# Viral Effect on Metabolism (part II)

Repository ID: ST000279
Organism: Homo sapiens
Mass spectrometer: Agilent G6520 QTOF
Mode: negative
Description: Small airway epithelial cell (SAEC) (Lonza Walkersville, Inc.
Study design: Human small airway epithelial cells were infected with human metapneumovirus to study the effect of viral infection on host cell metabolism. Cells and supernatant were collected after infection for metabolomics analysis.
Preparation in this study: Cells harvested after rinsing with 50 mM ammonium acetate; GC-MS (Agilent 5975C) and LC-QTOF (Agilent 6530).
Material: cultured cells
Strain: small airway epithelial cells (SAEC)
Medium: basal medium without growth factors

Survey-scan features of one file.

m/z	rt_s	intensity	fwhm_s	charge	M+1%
316.878	1466	1.9e3	154	-	-
297.030	1467	3.0e3	171	-	-
286.914	1470	4.3e3	261	-	-
270.883	1471	3.5e3	395	-	-
355.999	1471	2.0e3	157	-	-
448.270	1471	1.8e3	17	-	-
311.903	1475	2.8e3	215	-	-
442.871	1476	1.8e3	236	-	-
325.029	1477	2.5e3	93	-	-
379.909	1477	2.1e3	226	-	-
312.899	1478	2.2e3	7	-	-
158.926	1478	1.8e3	16	-	-
439.876	1479	3.3e3	196	-	-
249.035	1480	3.2e3	18	-	-
500.840	1481	2.2e3	207	-	-
263.044	1481	1.8e3	24	-	-
389.020	1482	2.3e3	17	-	-
448.987	1483	3.2e3	240	-	-
276.933	1484	1.7e3	9	-	-
518.849	1485	4.0e3	215	-	-
415.874	1485	1.8e3	98	-	-
270.934	1487	1.9e3	14	-	-
196.932	1488	2.4e3	14	-	-
288.910	1488	2.0e3	16	-	-
314.880	1490	3.5e3	69	3	29
332.884	1490	2.6e3	181	-	-
439.114	1490	1.9e3	90	-	-
433.976	1491	1.8e3	145	-	-
267.147	1492	1.8e3	113	-	-
254.959	1493	3.8e3	172	-	-
195.035	1493	3.5e3	110	-	-
312.899	1493	2.3e3	7	-	-
272.884	1493	1.8e3	217	-	-
307.020	1494	2.0e3	24	-	-
599.378	1494	1.7e3	41	-	-
291.103	1496	1.9e3	19	-	-
272.034	1497	2.1e3	118	-	-
351.095	1498	1.7e3	133	-	-
374.855	1499	1.8e3	16	-	-
120.035	1502	3.3e3	101	-	-
276.931	1503	2.1e3	69	-	-
578.816	1504	2.4e3	204	-	-
404.983	1504	1.9e3	119	-	-
198.912	1506	2.4e3	356	-	-
249.032	1509	3.3e3	7	-	-
354.859	1510	2.4e3	113	-	-
473.846	1510	2.0e3	156	-	-
307.021	1510	1.9e3	13	-	-
271.080	1511	3.8e3	192	-	-
259.923	1512	4.4e3	288	-	-
318.889	1512	3.7e3	215	1	26
476.841	1512	2.2e3	188	-	-
374.850	1512	1.9e3	12	-	-
314.880	1513	3.4e3	18	3	33
475.843	1513	2.9e3	205	-	-
261.060	1513	1.9e3	175	-	-
188.978	1515	1.8e3	12	-	-
249.035	1516	3.0e3	10	-	-
354.861	1516	2.0e3	21	-	-
168.966	1517	3.4e3	316	-	-
442.868	1519	1.8e3	24	-	-
456.833	1521	2.9e3	194	-	-
276.886	1521	2.2e3	175	-	-
196.906	1525	3.6e3	221	-	-
313.989	1525	2.0e3	163	-	-
269.045	1525	1.9e3	99	-	-
288.915	1527	2.0e3	8	-	-
263.045	1528	2.0e3	11	-	-
397.866	1531	4.9e3	202	-	-
216.922	1531	3.7e3	392	-	-
263.041	1531	2.2e3	76	-	-
273.025	1531	1.8e3	69	-	-
325.029	1532	2.4e3	26	-	-
215.038	1532	1.9e3	123	-	-
293.010	1532	1.8e3	35	-	-
269.047	1532	1.7e3	12	-	-
534.809	1533	2.7e3	179	-	-
398.865	1534	3.9e3	224	-	-
272.034	1535	2.1e3	56	-	-
599.375	1536	1.9e3	31	1	44
354.859	1537	2.2e3	81	-	-
312.902	1538	2.9e3	217	-	-
274.883	1539	5.6e3	256	-	-
352.858	1540	4.9e3	212	-	-
395.869	1540	3.8e3	206	-	-
332.885	1540	2.7e3	97	-	-
188.977	1540	1.8e3	6	-	-
270.935	1541	2.1e3	98	-	-
434.972	1542	4.6e3	229	-	-
198.958	1542	3.1e3	85	-	-
196.935	1542	2.9e3	123	-	-
339.032	1543	2.1e3	88	-	-
288.910	1545	2.2e3	68	-	-
263.045	1547	1.8e3	14	-	-
225.077	1548	2.3e3	22	-	-
256.961	1549	2.4e3	59	-	-
389.020	1549	2.2e3	99	-	-
120.035	1550	3.2e3	68	-	-
371.001	1551	2.5e3	206	-	-
354.862	1551	1.8e3	10	-	-
